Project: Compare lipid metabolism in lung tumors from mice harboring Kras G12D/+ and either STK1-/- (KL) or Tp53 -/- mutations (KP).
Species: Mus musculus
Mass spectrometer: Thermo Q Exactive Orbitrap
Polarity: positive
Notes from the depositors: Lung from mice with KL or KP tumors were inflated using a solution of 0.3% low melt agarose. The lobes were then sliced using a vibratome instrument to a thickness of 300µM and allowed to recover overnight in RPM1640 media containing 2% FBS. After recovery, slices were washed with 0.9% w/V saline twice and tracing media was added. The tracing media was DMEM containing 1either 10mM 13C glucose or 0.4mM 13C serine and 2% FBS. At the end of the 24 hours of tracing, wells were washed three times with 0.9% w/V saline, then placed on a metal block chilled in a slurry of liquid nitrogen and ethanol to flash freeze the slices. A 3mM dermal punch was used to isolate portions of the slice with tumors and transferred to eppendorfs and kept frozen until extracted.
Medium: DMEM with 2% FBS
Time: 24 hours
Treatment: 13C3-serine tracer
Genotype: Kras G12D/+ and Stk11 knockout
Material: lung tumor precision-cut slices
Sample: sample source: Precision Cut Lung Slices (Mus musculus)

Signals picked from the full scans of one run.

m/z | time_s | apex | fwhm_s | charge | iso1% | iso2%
352.305 | 381 | 1.3e6 | 6 | 1 | 17 | -
630.478 | 382 | 2.0e6 | 5 | 1 | 28 | 6
539.276 | 382 | 9.4e5 | 5 | 1 | 43 | -
509.287 | 382 | 5.7e5 | 5 | 1 | 26 | -
610.371 | 383 | 2.8e6 | 5 | 1 | 30 | 6
430.375 | 383 | 9.8e5 | 7 | 1 | 28 | -
557.287 | 383 | 9.1e5 | 6 | 1 | 28 | -
579.269 | 383 | 6.8e5 | 5 | 1 | 31 | -
741.646 | 383 | 6.4e5 | 4 | 1 | 47 | -
515.276 | 383 | 4.8e5 | 5 | 1 | 23 | -
256.300 | 383 | 5.2e5 | 15 | 1 | 18 | -
348.289 | 384 | 1.2e6 | 6 | 1 | 23 | -
409.282 | 384 | 5.5e5 | 7 | 1 | 24 | -
355.284 | 385 | 7.2e5 | 32 | 1 | 26 | -
586.452 | 386 | 3.0e6 | 5 | 1 | 32 | 6
308.279 | 386 | 7.1e5 | 6 | 1 | 16 | -
291.253 | 387 | 2.6e6 | 6 | 1 | 17 | -
542.324 | 387 | 6.3e5 | 5 | 1 | 28 | -
416.337 | 388 | 2.1e6 | 6 | 1 | 22 | -
299.305 | 388 | 1.1e6 | 9 | - | - | -
368.316 | 388 | 1.4e6 | 10 | 1 | 22 | -
490.290 | 389 | 4.3e6 | 5 | 1 | 23 | 3
655.315 | 389 | 5.8e5 | 5 | 1 | 32 | -
542.426 | 390 | 3.9e6 | 5 | 1 | 26 | 5
573.303 | 390 | 1.6e6 | 5 | 1 | 27 | 7
595.285 | 390 | 1.1e6 | 5 | 1 | 27 | -
443.340 | 390 | 6.2e5 | 5 | 1 | 28 | 34
555.293 | 390 | 3.1e6 | 5 | 1 | 25 | 4
431.395 | 391 | 5.5e5 | 5 | 1 | 28 | -
372.347 | 391 | 2.3e6 | 5 | 1 | 22 | 3
394.329 | 391 | 1.5e6 | 5 | 1 | 23 | -
281.245 | 391 | 1.5e6 | 5 | 1 | 14 | -
354.336 | 391 | 1.3e6 | 5 | 1 | 24 | -
650.402 | 391 | 5.5e5 | 5 | 1 | 42 | -
276.290 | 392 | 2.7e6 | 5 | 1 | 17 | -
398.326 | 392 | 1.9e6 | 8 | 1 | 23 | -
638.403 | 392 | 1.6e6 | 5 | 1 | 33 | 7
356.246 | 392 | 1.4e6 | 5 | 1 | 16 | -
383.184 | 392 | 9.1e5 | 6 | 1 | 15 | -
498.400 | 393 | 3.9e6 | 5 | 1 | 28 | 4
672.525 | 394 | 6.2e5 | 5 | 1 | 35 | -
634.452 | 395 | 4.8e5 | 6 | 1 | 36 | -
628.499 | 395 | 1.1e6 | 5 | 1 | 34 | 8
314.269 | 395 | 5.6e5 | 5 | 1 | 18 | -
298.274 | 395 | 4.7e5 | 19 | 1 | 23 | -
542.324 | 396 | 1.3e6 | 5 | 1 | 35 | 6
708.456 | 396 | 6.3e5 | 5 | 1 | 39 | -
584.473 | 396 | 2.2e6 | 5 | 1 | 30 | 6
429.380 | 396 | 1.5e6 | 19 | 1 | 26 | -
664.430 | 397 | 9.2e5 | 5 | 1 | 29 | -
393.316 | 397 | 7.8e5 | 20 | 1 | 13 | -
427.210 | 397 | 7.5e5 | 5 | 1 | 18 | -
325.271 | 397 | 7.5e5 | 5 | 1 | 17 | -
312.253 | 397 | 4.7e5 | 5 | 1 | 17 | -
303.289 | 398 | 4.9e6 | 5 | 1 | 19 | -
454.373 | 398 | 3.5e6 | 6 | 1 | 24 | 5
383.246 | 398 | 3.1e6 | 5 | 1 | 20 | 4
320.316 | 398 | 3.0e6 | 5 | 1 | 18 | -
485.287 | 398 | 2.7e6 | 5 | 1 | 21 | 4
467.277 | 398 | 2.7e6 | 5 | 1 | 23 | -
313.273 | 398 | 1.9e6 | 7 | 1 | 20 | -
507.269 | 398 | 1.8e6 | 5 | 1 | 22 | -
405.228 | 398 | 1.6e6 | 5 | 1 | 19 | -
400.272 | 398 | 1.5e6 | 5 | 1 | 16 | 5
620.403 | 398 | 1.4e6 | 5 | 1 | 26 | -
449.266 | 398 | 1.1e6 | 5 | 1 | 21 | -
353.324 | 398 | 1.0e6 | 17 | - | - | -
518.324 | 398 | 4.9e5 | 8 | 1 | 29 | -
540.447 | 398 | 3.8e6 | 5 | 1 | 33 | 5
652.418 | 398 | 1.2e6 | 5 | 1 | 34 | 8
545.402 | 398 | 5.0e5 | 4 | - | - | -
576.377 | 399 | 2.3e6 | 6 | 1 | 30 | 4
501.376 | 399 | 1.0e6 | 5 | 1 | 26 | -
433.331 | 399 | 5.3e5 | 11 | 1 | 34 | -
457.350 | 399 | 1.7e6 | 5 | 1 | 24 | -
590.426 | 399 | 6.3e5 | 5 | 1 | 35 | -
508.302 | 399 | 6.0e5 | 5 | 1 | 25 | -
262.193 | 399 | 5.5e5 | 5 | - | - | -
347.315 | 400 | 5.3e6 | 5 | 1 | 24 | 2
444.299 | 400 | 5.3e6 | 5 | 1 | 21 | 4
449.254 | 400 | 3.5e6 | 5 | 1 | 20 | 4
391.341 | 400 | 2.6e6 | 5 | 1 | 24 | -
493.280 | 400 | 2.3e6 | 5 | 1 | 24 | 4
351.298 | 400 | 1.5e6 | 6 | 1 | 18 | 13
471.236 | 400 | 1.2e6 | 4 | 1 | 20 | -
413.323 | 400 | 7.3e5 | 5 | 1 | 21 | -
435.368 | 400 | 6.6e5 | 5 | 1 | 23 | -
427.272 | 400 | 6.6e5 | 5 | 1 | 17 | -
515.262 | 400 | 6.5e5 | 4 | 1 | 20 | -
369.297 | 400 | 6.4e5 | 4 | 1 | 24 | -
369.125 | 400 | 5.3e5 | 5 | 1 | 21 | -
268.263 | 400 | 1.5e6 | 8 | 1 | 18 | -
339.289 | 400 | 8.1e5 | 7 | 1 | 24 | -
500.277 | 401 | 1.3e6 | 5 | 1 | 27 | 5
581.308 | 401 | 5.6e5 | 5 | 1 | 35 | -
352.321 | 402 | 4.2e6 | 17 | - | - | -
487.355 | 402 | 2.3e6 | 5 | 1 | 26 | -
410.347 | 402 | 2.6e6 | 5 | 1 | 20 | 3
482.324 | 402 | 1.2e6 | 5 | 1 | 23 | -
334.310 | 402 | 5.3e5 | 12 | 1 | 31 | -
546.400 | 403 | 8.3e5 | 7 | 1 | 30 | -
688.520 | 403 | 5.6e5 | 5 | 1 | 46 | -
403.232 | 404 | 3.0e6 | 5 | 1 | 22 | 3
329.159 | 404 | 1.3e6 | 5 | 1 | 16 | -
385.178 | 404 | 7.8e5 | 8 | 1 | 21 | -
361.222 | 404 | 6.2e5 | 6 | 1 | 19 | -
425.214 | 404 | 5.3e5 | 5 | 1 | 20 | -
516.306 | 404 | 5.0e6 | 7 | 1 | 27 | 4
354.336 | 404 | 1.7e6 | 5 | 1 | 23 | -
363.196 | 404 | 9.0e5 | 8 | 1 | 20 | -
431.395 | 404 | 7.2e5 | 5 | 1 | 23 | -
324.290 | 404 | 6.5e5 | 14 | 1 | 19 | -
372.347 | 405 | 4.2e6 | 5 | 1 | 25 | 2
394.329 | 405 | 2.8e6 | 5 | 1 | 25 | -
397.331 | 405 | 7.6e5 | 8 | 1 | 26 | -
688.416 | 405 | 1.6e6 | 5 | 1 | 33 | 9
273.180 | 405 | 1.0e6 | 5 | 1 | 13 | -
392.313 | 406 | 3.7e6 | 21 | - | - | -
348.289 | 406 | 1.4e6 | 7 | - | - | -
445.308 | 407 | 6.1e5 | 5 | 1 | 28 | -
349.294 | 407 | 1.5e6 | 5 | 1 | 19 | -
452.277 | 407 | 1.5e6 | 6 | 1 | 23 | 4
366.321 | 407 | 1.1e6 | 5 | 1 | 19 | -
644.494 | 407 | 8.4e5 | 5 | 1 | 33 | -
502.374 | 407 | 7.9e5 | 7 | 1 | 29 | -
321.240 | 408 | 5.0e5 | 5 | 1 | 20 | -
511.303 | 409 | 6.8e5 | 5 | 1 | 23 | -
493.292 | 409 | 5.3e5 | 5 | - | - | -
281.247 | 409 | 4.9e5 | 6 | 1 | 19 | -
313.321 | 410 | 2.7e6 | 14 | 1 | 21 | -
424.342 | 410 | 1.7e6 | 5 | 1 | 24 | 3
559.324 | 410 | 1.0e6 | 5 | 1 | 24 | 5
542.322 | 411 | 2.5e6 | 5 | 1 | 30 | -
600.468 | 411 | 1.1e6 | 5 | 1 | 30 | -
566.322 | 412 | 2.7e6 | 5 | 1 | 28 | -
590.321 | 412 | 1.5e6 | 5 | 1 | 32 | 6
332.321 | 412 | 9.8e5 | 7 | 1 | 26 | -
398.326 | 412 | 5.0e5 | 7 | - | - | -
574.340 | 413 | 3.1e6 | 5 | 1 | 30 | 5
592.350 | 413 | 1.5e6 | 5 | 1 | 28 | 6
614.332 | 413 | 1.2e6 | 5 | 1 | 26 | 7
454.329 | 413 | 9.7e5 | 6 | 1 | 27 | -
448.342 | 413 | 7.5e5 | 5 | 1 | 29 | -
458.347 | 413 | 6.2e5 | 6 | 1 | 27 | -
482.324 | 413 | 3.8e6 | 6 | 1 | 24 | 4
509.337 | 413 | 2.7e6 | 6 | 1 | 26 | 4
504.306 | 413 | 6.3e5 | 5 | 1 | 27 | -
305.268 | 414 | 1.7e6 | 5 | 1 | 17 | -
322.295 | 414 | 6.0e5 | 6 | 1 | 18 | -
486.349 | 414 | 5.6e5 | 6 | - | - | -
556.442 | 415 | 1.5e6 | 5 | 1 | 27 | 6
478.293 | 416 | 2.0e6 | 5 | 1 | 27 | 6
539.311 | 416 | 4.9e5 | 8 | 1 | 28 | -
283.263 | 416 | 4.8e5 | 21 | - | - | -
642.342 | 416 | 4.7e5 | 6 | - | - | -
517.330 | 416 | 3.1e6 | 8 | 1 | 25 | 4
357.331 | 416 | 7.7e5 | 5 | 1 | 17 | -
382.262 | 417 | 5.1e6 | 5 | 1 | 18 | 4
524.275 | 417 | 2.1e6 | 5 | 1 | 24 | -
548.274 | 417 | 1.2e6 | 5 | 1 | 29 | 6
387.217 | 417 | 1.1e6 | 5 | 1 | 19 | -
361.273 | 417 | 6.4e5 | 5 | 1 | 20 | -
348.274 | 418 | 1.4e6 | 5 | 1 | 16 | -
467.290 | 418 | 6.1e5 | 5 | 1 | 23 | -
445.308 | 418 | 4.6e6 | 5 | 1 | 23 | 2
311.294 | 419 | 1.8e6 | 6 | 1 | 20 | -
512.415 | 420 | 1.9e6 | 5 | 1 | 23 | 5
471.379 | 420 | 7.7e5 | 5 | 1 | 29 | -
406.308 | 420 | 6.3e5 | 10 | - | - | -
504.334 | 421 | 3.3e6 | 5 | 1 | 26 | 5
486.323 | 421 | 3.2e6 | 5 | 1 | 26 | -
526.315 | 421 | 1.7e6 | 6 | 1 | 21 | 5
332.320 | 421 | 1.5e6 | 5 | 1 | 20 | 16
468.313 | 421 | 1.2e6 | 5 | 1 | 23 | -
261.242 | 421 | 1.2e6 | 5 | 1 | 13 | -
590.321 | 421 | 4.7e6 | 6 | 1 | 32 | 6
272.258 | 423 | 1.2e6 | 5 | 1 | 17 | -
510.436 | 423 | 5.6e5 | 5 | 1 | 29 | -
378.357 | 423 | 6.8e5 | 5 | 1 | 20 | -
466.410 | 423 | 6.6e5 | 4 | 1 | 21 | -
458.314 | 423 | 6.4e5 | 5 | 1 | 20 | -
546.366 | 423 | 6.3e5 | 5 | 1 | 26 | -
422.383 | 423 | 5.6e5 | 5 | 1 | 25 | -
361.331 | 423 | 5.4e5 | 5 | 1 | 25 | -
502.340 | 424 | 9.3e5 | 5 | 1 | 27 | -
468.389 | 425 | 2.5e6 | 5 | 1 | 24 | -
650.402 | 425 | 1.0e6 | 8 | 1 | 55 | 16
350.305 | 426 | 4.4e6 | 9 | - | - | -
548.274 | 426 | 2.8e6 | 6 | 1 | 28 | 8
299.195 | 426 | 2.0e6 | 5 | 1 | 17 | -
636.387 | 426 | 8.7e5 | 7 | 1 | 33 | -
333.278 | 426 | 6.2e5 | 10 | 1 | 26 | -
694.464 | 426 | 5.8e5 | 5 | 1 | 44 | -
351.289 | 426 | 5.5e5 | 9 | - | - | -
624.386 | 426 | 8.5e5 | 6 | 1 | 33 | -
478.292 | 427 | 3.9e6 | 5 | 1 | 24 | 4
524.274 | 427 | 3.8e6 | 7 | 1 | 24 | -
422.324 | 427 | 1.6e6 | 6 | 1 | 21 | -
570.355 | 427 | 1.5e6 | 5 | 1 | 30 | 6
427.364 | 427 | 1.3e6 | 9 | 1 | 31 | -
